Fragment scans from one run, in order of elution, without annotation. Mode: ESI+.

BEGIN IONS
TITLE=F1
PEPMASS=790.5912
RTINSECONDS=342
790.6010 100
788.6741 34
712.4551 33
705.4496 42
704.6012 42
679.4570 70
659.8934 33
606.1420 33
593.1276 40
542.3301 34
519.5920 32
482.6903 36
479.3439 45
447.1057 33
436.2151 32
426.3576 47
377.8095 47
362.8919 67
283.0045 33
204.0727 40
186.0758 47
99.0790 34
END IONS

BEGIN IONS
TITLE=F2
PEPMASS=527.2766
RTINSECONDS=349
508.3041 8
506.5409 9
493.3868 9
478.8917 7
452.9033 7
450.9618 10
445.2562 7
444.1073 13
421.2706 8
378.8266 11
353.3071 8
342.3020 9
341.2998 25
324.9001 8
282.0700 9
261.0379 9
187.1495 9
160.9873 8
160.9500 11
150.0906 9
142.9379 100
97.0288 8
END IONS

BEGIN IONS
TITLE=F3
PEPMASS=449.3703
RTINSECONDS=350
449.3740 100
425.2578 5
411.0381 6
407.0545 5
392.2109 7
389.2852 5
387.2414 5
358.2629 7
349.1726 5
346.1966 7
313.2770 7
312.8548 6
311.2567 7
217.0916 5
206.0417 5
184.0734 7
168.0431 6
167.0326 6
145.0002 7
121.0689 5
119.0661 6
101.0238 6
END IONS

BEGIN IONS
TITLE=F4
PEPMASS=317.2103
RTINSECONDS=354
317.2091 100
315.2264 7
315.1911 6
315.1036 6
315.0716 9
304.1097 5
303.0292 7
298.9662 7
298.2971 9
269.0711 7
263.2459 9
257.2310 5
243.0080 6
236.0605 6
216.0891 9
190.9649 7
181.9254 7
149.0605 27
149.0132 8
105.0334 14
98.9976 8
END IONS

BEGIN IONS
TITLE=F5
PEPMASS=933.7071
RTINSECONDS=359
637.4602 11
636.4592 37
635.4575 88
374.2296 2
373.2250 10
357.2190 2
356.2192 19
355.2166 100
343.2223 7
338.2093 10
337.2062 49
319.1954 11
261.1008 10
243.0926 5
225.0783 3
END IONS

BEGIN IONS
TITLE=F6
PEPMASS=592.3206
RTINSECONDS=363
592.3237 11
590.3467 3
590.3113 6
589.3055 5
467.2471 5
466.2375 10
464.1918 4
343.1713 4
304.1738 8
303.1699 47
302.1587 10
301.1537 100
300.1485 11
299.1393 33
273.1563 6
259.1439 4
243.1513 3
242.1405 4
227.1201 4
211.1285 4
181.1053 5
180.1036 34
END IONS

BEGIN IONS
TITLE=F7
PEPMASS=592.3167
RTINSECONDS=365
592.3251 4
589.3091 4
467.2340 4
466.2320 10
465.2271 6
464.2235 4
343.1634 7
304.1634 4
303.1706 41
302.1572 15
301.1545 100
301.1146 4
300.1412 11
299.1398 32
297.1395 4
273.1558 12
271.1411 7
259.1431 5
257.1703 5
242.1454 5
180.1018 28
124.0792 7
END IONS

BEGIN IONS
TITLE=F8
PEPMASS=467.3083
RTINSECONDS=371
467.3100 100
465.3049 6
465.2582 8
464.8196 15
464.7602 8
464.3229 23
448.8595 10
435.2295 6
419.4926 9
419.1623 6
405.0314 9
352.1472 7
327.2946 7
305.0177 6
294.3162 9
292.3000 6
288.6837 8
242.9246 8
195.0281 8
169.1240 7
132.1201 6
98.9867 6
END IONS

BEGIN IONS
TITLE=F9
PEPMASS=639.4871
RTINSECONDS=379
639.4906 100
377.2456 5
376.2468 11
375.2440 36
375.1789 3
361.2231 2
359.2334 5
358.2321 21
358.1501 2
357.2323 90
345.2394 4
341.2179 2
340.2240 18
339.2218 84
337.1084 6
322.2119 4
321.2117 26
END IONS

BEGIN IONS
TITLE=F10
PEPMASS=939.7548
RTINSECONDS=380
641.4929 8
640.4910 39
639.4886 100
376.2456 5
375.2425 21
358.2362 9
357.2319 49
345.2390 18
340.2247 9
339.2217 45
322.2153 2
321.2112 11
END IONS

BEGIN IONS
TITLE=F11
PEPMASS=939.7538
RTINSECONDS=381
645.5067 2
641.4945 9
640.4905 40
639.4885 100
376.2454 4
375.2424 21
358.2355 8
357.2322 45
345.2385 21
340.2248 8
339.2214 41
322.2137 2
321.2106 9
END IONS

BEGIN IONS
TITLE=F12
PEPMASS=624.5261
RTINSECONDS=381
622.0292 66
540.0046 4
325.2623 2
324.2595 18
323.2563 100
END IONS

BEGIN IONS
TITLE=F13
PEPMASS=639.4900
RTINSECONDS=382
639.4891 94
620.4471 2
380.2488 3
376.2443 9
375.2422 52
361.2020 3
359.2269 3
358.2361 11
357.2323 95
343.2152 5
341.2213 7
340.2270 23
339.2219 100
339.1544 5
339.1146 3
338.1630 3
338.1121 4
337.1061 3
322.2145 6
321.2119 16
265.1829 2
153.1470 3
END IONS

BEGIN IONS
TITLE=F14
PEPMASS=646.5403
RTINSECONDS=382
644.0081 2
363.2577 2
361.2304 2
348.2794 2
347.2796 20
346.2730 100
346.1890 4
345.2397 57
345.1278 2
339.2154 2
324.2918 2
323.2566 3
END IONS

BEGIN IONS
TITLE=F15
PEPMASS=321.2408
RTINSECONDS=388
321.2394 100
319.2192 9
300.0301 3
299.1309 3
274.0251 3
242.0661 4
227.0948 3
226.0885 4
207.1683 2
189.1286 3
114.0558 2
112.0906 4
END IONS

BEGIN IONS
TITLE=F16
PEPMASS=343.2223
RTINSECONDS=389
343.2219 100
341.2616 7
341.2356 4
327.2821 3
326.2703 4
284.1354 4
282.2814 3
253.0196 3
252.2674 4
250.2551 3
239.2494 2
233.1562 3
203.0113 3
181.1362 4
177.0206 3
163.0804 3
163.0586 4
159.1688 6
147.1162 4
137.0492 4
109.1016 3
106.0513 3
END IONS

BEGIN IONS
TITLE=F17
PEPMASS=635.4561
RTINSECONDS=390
635.4568 100
633.3622 6
375.2317 4
375.1870 3
374.2285 17
373.2247 68
373.1783 4
357.2316 4
356.2220 19
355.2153 87
343.2171 3
339.1072 4
338.2720 3
338.1836 3
338.1081 8
337.2060 20
337.1054 50
322.2621 4
321.2434 16
271.1247 3
237.1154 4
133.0839 4
END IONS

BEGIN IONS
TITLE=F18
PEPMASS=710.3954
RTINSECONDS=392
710.3928 100
708.4966 38
708.4207 33
707.9292 24
707.4971 57
707.4152 9
706.6443 8
687.6640 7
658.8636 11
641.9389 8
567.5551 11
566.5510 32
373.2193 8
344.1952 6
321.2391 10
287.1556 9
221.1371 10
185.0674 7
184.0741 16
133.0879 18
105.0715 24
105.0500 7
END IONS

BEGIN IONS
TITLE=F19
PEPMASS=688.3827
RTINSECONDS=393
688.3795 100
686.4657 9
686.4119 9
685.9054 28
685.3579 9
625.8749 10
625.3596 9
593.3821 9
552.5337 10
550.5156 9
419.7635 8
375.2224 10
358.0700 9
254.1440 8
207.1393 13
205.1352 10
199.1294 11
177.1119 8
177.0114 8
133.0880 17
105.0726 25
87.0420 10
END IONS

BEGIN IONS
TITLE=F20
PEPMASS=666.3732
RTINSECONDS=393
666.3691 100
664.4691 24
664.3920 11
663.8954 15
663.4666 55
616.0835 7
524.5179 20
523.5369 15
523.4984 9
522.5657 8
497.1443 6
382.2949 6
347.1630 10
337.1047 8
287.1491 13
243.1179 8
227.1204 8
214.1170 6
177.1164 12
159.0091 7
105.0697 44
89.0607 10
END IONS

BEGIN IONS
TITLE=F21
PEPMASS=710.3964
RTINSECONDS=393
710.3930 100
708.5635 12
708.4944 36
708.4076 27
708.3278 8
708.2268 8
707.9071 18
707.5876 12
707.4935 66
567.5593 10
566.5536 14
452.2711 8
367.1134 8
359.2018 10
357.1548 8
353.2709 8
287.1621 8
199.1243 8
184.0727 34
155.1002 9
124.9968 8
105.0700 41
END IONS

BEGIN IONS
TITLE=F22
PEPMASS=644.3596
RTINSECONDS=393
644.3544 100
642.3803 19
641.8774 21
641.8278 6
641.3359 7
641.2910 7
634.3450 4
574.6509 5
549.8332 4
505.1392 5
446.0546 6
405.2289 5
353.7128 4
343.2249 6
332.0190 5
325.6807 4
250.1283 5
193.1147 6
191.1767 6
166.0518 5
106.0778 5
105.0694 39
END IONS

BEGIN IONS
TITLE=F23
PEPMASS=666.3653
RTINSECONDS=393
666.3707 100
664.4741 30
664.3801 11
663.8926 27
663.5346 10
663.4663 58
552.8600 10
551.3225 8
531.1684 8
524.5084 19
523.5327 10
489.4923 9
373.2359 8
283.2339 8
257.1353 8
232.1300 8
221.1436 13
177.1148 19
133.0849 10
119.0505 8
105.0717 49
89.0627 12
END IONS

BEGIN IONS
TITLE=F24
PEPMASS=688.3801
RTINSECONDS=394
688.3801 100
686.4146 22
685.9171 40
685.8743 10
681.3950 11
625.3604 8
582.8586 8
552.5349 7
539.1346 6
480.2516 8
479.2604 6
403.3477 7
372.1963 7
324.0471 8
319.1275 10
317.2175 8
287.1497 13
184.1139 6
183.0999 7
133.0816 6
105.0696 39
89.0621 13
END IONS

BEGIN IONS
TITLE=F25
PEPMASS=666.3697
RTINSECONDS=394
666.3696 100
664.4733 19
664.3878 19
663.8714 10
663.5827 6
663.4666 24
663.3649 9
618.2413 7
551.3289 5
523.5298 10
522.5046 7
449.2414 8
381.3066 5
373.2344 7
355.2227 7
294.2868 6
272.1680 5
141.9666 7
131.0958 7
106.0725 7
105.0699 18
87.0405 7
END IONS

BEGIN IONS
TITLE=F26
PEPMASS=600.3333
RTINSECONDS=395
600.3282 100
598.3860 8
598.3483 13
597.8456 10
597.3188 11
445.2649 9
419.2173 8
360.3760 11
359.2128 9
341.3006 31
340.2741 8
339.2909 13
329.1991 9
287.1513 9
253.0634 10
221.1349 8
210.1179 8
208.1220 9
133.0876 12
105.0704 59
95.0884 8
81.0690 8
END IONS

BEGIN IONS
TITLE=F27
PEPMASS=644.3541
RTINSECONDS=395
644.3540 100
642.5167 4
642.3828 21
642.3290 6
641.8827 21
641.3397 6
538.3103 4
529.3274 4
510.8129 4
436.2480 5
359.9055 4
343.2275 8
300.1700 4
298.1661 5
289.0204 4
284.2421 3
254.1477 6
155.0561 6
133.0860 5
131.0857 4
105.0691 28
98.9864 3
END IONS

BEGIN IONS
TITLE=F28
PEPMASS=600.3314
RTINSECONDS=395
600.3281 100
598.3581 25
597.8494 16
531.5454 7
479.2986 7
458.7268 7
445.0811 8
386.3454 7
347.1770 8
341.3074 19
309.1618 6
301.1628 6
281.1782 8
251.1495 10
244.1306 11
177.1060 7
145.0577 7
115.0782 6
112.0687 7
106.0757 8
105.0704 30
104.1060 6
END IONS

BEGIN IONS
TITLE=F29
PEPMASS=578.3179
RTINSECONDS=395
578.3120 100
576.4174 29
576.3343 12
575.4145 84
575.2896 8
538.2736 7
526.2844 10
518.2815 7
391.1774 7
385.2284 7
376.1898 7
367.1810 6
351.3034 8
291.1634 8
257.1401 7
251.1543 8
243.1133 7
168.1072 9
133.0857 11
126.0575 6
105.0705 57
89.0467 6
END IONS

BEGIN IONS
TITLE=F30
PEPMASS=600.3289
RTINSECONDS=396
600.3319 100
598.3534 14
597.8594 14
595.3193 6
551.2975 6
479.2516 7
464.2651 6
391.1978 6
341.3113 12
341.2796 8
341.2348 7
329.1923 7
266.2654 9
253.0785 7
244.1305 7
243.1154 8
210.1113 6
199.0926 8
177.1127 11
173.0193 6
105.0722 45
89.0627 7
END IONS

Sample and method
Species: Homo sapiens
Instrument: impact
Sample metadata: time: day 6; extract: ethanol-water (9:1); method: C18 reverse phase, ESI positive, Maxis Impact HD; material: feces; clinical group: healthy
Title: Malawi Legume Study
Tags: Stool, metabolomics
Repository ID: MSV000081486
